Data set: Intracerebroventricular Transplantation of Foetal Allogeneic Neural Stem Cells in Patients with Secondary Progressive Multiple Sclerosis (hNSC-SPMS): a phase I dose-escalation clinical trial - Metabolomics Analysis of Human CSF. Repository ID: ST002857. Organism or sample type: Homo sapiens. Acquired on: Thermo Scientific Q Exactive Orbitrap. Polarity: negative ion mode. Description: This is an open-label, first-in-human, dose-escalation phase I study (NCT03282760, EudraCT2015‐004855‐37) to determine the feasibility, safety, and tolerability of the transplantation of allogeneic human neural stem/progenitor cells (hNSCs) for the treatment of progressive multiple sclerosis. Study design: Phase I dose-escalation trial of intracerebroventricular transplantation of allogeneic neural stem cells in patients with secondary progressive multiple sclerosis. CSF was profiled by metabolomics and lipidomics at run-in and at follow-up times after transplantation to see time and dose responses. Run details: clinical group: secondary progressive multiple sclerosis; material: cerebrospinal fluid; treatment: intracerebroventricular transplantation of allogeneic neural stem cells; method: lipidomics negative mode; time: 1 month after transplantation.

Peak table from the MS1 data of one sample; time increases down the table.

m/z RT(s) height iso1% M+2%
225.136 3 8.7e3 - -
277.131 3 8.5e3 - -
259.819 4 8.5e3 - -
232.155 4 8.5e3 - -
188.092 4 8.2e3 - -
329.022 4 7.7e3 - -
279.172 5 1.0e4 - -
282.183 5 7.9e3 - -
134.060 5 7.5e3 - -
509.119 5 9.7e3 - -
298.177 5 8.4e3 - -
158.035 5 1.0e4 - -
191.101 5 9.2e3 - -
183.102 6 8.8e3 - -
207.878 6 8.3e3 - -
184.010 6 8.0e3 - -
290.163 6 7.3e3 - -
172.062 6 7.2e3 - -
277.156 6 7.1e3 - -
217.098 6 9.9e3 - -
372.066 6 9.0e3 - -
229.119 6 8.6e3 - -
215.140 6 7.9e3 - -
135.019 6 7.9e3 - -
272.141 7 1.0e4 - -
251.115 7 8.6e3 - -
239.151 7 7.4e3 - -
244.109 7 1.0e4 - -
281.187 7 7.6e3 - -
150.012 7 7.1e3 - -
253.866 8 1.0e4 - -
227.022 8 9.5e3 - -
272.151 8 8.5e3 - -
230.093 8 8.3e3 - -
211.134 8 7.1e3 - -
194.118 8 9.0e3 - -
191.883 8 7.7e3 - -
201.124 8 9.7e3 - -
595.101 8 9.5e3 - -
150.074 8 8.3e3 - -
447.082 9 9.9e3 - -
170.072 9 9.1e3 - -
573.110 13 1.2e5 - -
282.778 13 1.2e5 - -
645.131 13 8.5e4 - -
370.945 14 1.1e5 - -
506.715 14 1.1e5 - -
412.845 14 1.0e5 - -
194.985 14 9.1e4 - -
213.001 14 9.1e4 - -
204.941 14 8.9e4 - -
514.727 16 1.1e5 - -
474.798 16 1.1e5 - -
242.919 16 1.1e5 - -
332.839 16 1.1e5 - -
576.681 16 1.1e5 - -
710.735 16 1.1e5 - -
712.650 16 1.1e5 - -
450.952 16 1.1e5 - -
275.054 16 1.0e5 - -
508.711 16 1.0e5 - -
606.601 16 9.7e4 - -
320.884 16 9.7e4 - -
668.554 16 8.8e4 - -
572.113 16 8.7e4 - -
554.829 16 8.5e4 - -
244.916 16 7.9e4 - -
498.842 17 1.1e5 - -
488.929 17 1.1e5 - -
682.813 17 1.1e5 - -
762.736 17 1.0e5 - -
516.725 17 1.0e5 - -
506.938 17 1.0e5 - -
474.996 17 1.0e5 - -
656.688 17 1.0e5 - -
738.691 17 1.0e5 - -
700.783 18 1.2e5 - -
680.732 18 1.2e5 - -
478.817 18 1.2e5 - -
314.810 18 1.1e5 - -
578.848 18 1.1e5 - -
239.077 18 1.0e5 - -
602.893 18 9.8e4 - -
570.932 18 9.8e4 - -
536.776 18 9.6e4 - -
576.877 18 8.6e4 - -
676.738 18 8.2e4 - -
300.921 18 7.2e4 - -
258.848 19 1.2e5 - -
646.817 19 1.2e5 - -
588.858 19 1.1e5 - -
706.859 19 1.0e5 - -
670.862 19 9.7e4 - -
518.918 19 9.5e4 - -
600.921 19 9.5e4 - -
378.956 19 9.4e4 - -
473.075 19 6.9e4 - -
648.985 21 1.1e5 - -
568.978 21 1.1e5 - -
624.883 21 1.0e5 - -
402.892 21 9.3e4 - -
198.892 21 8.2e4 - -
306.956 21 7.9e4 - -
163.060 21 7.5e4 - -
512.890 21 6.9e4 - -
413.054 21 6.3e4 - -
618.937 22 1.1e5 - -
656.914 22 1.1e5 - -
700.940 22 1.0e5 - -
592.940 22 1.0e5 - -
820.923 22 1.0e5 - -
224.934 22 9.6e4 - -
902.925 22 9.5e4 - -
738.919 22 9.3e4 - -
674.943 22 9.1e4 - -
510.936 22 8.9e4 - -
860.997 22 7.6e4 - -
454.931 22 7.5e4 - -
984.928 22 7.2e4 - -
484.921 22 6.8e4 - -
500.952 22 6.4e4 - -
680.959 23 1.2e5 - -
724.985 23 1.1e5 - -
762.963 23 1.1e5 - -
413.004 23 1.1e5 - -
536.934 23 1.1e5 - -
495.008 23 1.0e5 - -
372.928 23 9.6e4 - -
262.930 23 9.2e4 - -
844.965 23 7.7e4 - -
516.952 23 7.3e4 - -
204.970 23 7.0e4 - -
360.990 23 6.5e4 - -
548.957 23 4.5e4 - -
227.041 24 1.2e5 - -
426.961 24 9.3e4 - -
434.949 24 7.4e4 - -
806.988 24 6.2e4 - -
682.974 24 6.0e4 - -
344.959 24 5.9e4 - -
358.995 24 4.3e4 - -
352.946 24 4.2e4 - -
365.032 25 1.2e5 21 -
314.969 25 1.1e5 - -
232.965 25 6.5e4 - -
222.124 25 6.0e4 - -
248.141 25 6.0e4 - -
518.968 25 5.7e4 - -
248.997 25 5.3e4 - -
220.109 25 4.9e4 - -
552.998 25 4.2e4 - -
436.965 25 4.0e4 - -
182.093 25 3.6e4 - -
276.992 25 3.3e4 - -
576.952 25 3.2e4 - -
405.024 25 2.6e4 - -
227.101 25 7.6e4 - -
166.098 25 4.3e4 - -
229.109 25 3.8e4 - -
148.051 25 3.6e4 - -
263.095 25 3.1e4 - -
249.023 25 3.0e4 - -
658.955 25 2.3e4 - -
447.035 26 1.0e5 - -
204.114 26 5.0e4 - -
301.006 26 3.5e4 - -
285.026 26 3.0e4 - -
159.067 26 2.4e4 - -
237.124 26 2.4e4 - -
337.236 26 2.1e4 - -
145.097 26 6.5e4 - -
173.104 26 5.9e4 - -
255.108 26 5.1e4 - -
202.098 26 4.4e4 - -
529.038 26 4.1e4 - -
205.109 26 3.8e4 - -
282.958 26 3.4e4 - -
205.098 26 2.9e4 - -
246.125 26 2.9e4 - -
381.010 26 2.9e4 - -
266.151 26 2.8e4 - -
300.026 26 2.5e4 - -
243.125 26 2.4e4 - -
422.991 26 2.2e4 - -
176.082 26 7.2e4 - -
236.140 26 6.5e4 - -
188.082 26 5.4e4 - -
234.125 26 4.8e4 - -
153.066 26 4.3e4 - -
231.125 26 3.2e4 - -
192.077 26 2.9e4 - -
223.108 26 2.0e4 - -
156.056 26 1.8e4 - -
221.104 26 1.7e4 - -
213.085 26 1.7e4 - -
284.030 27 3.1e4 - -
262.098 27 2.8e4 - -
176.980 27 2.6e4 - -
611.041 27 1.7e4 - -
165.066 27 4.8e4 - -
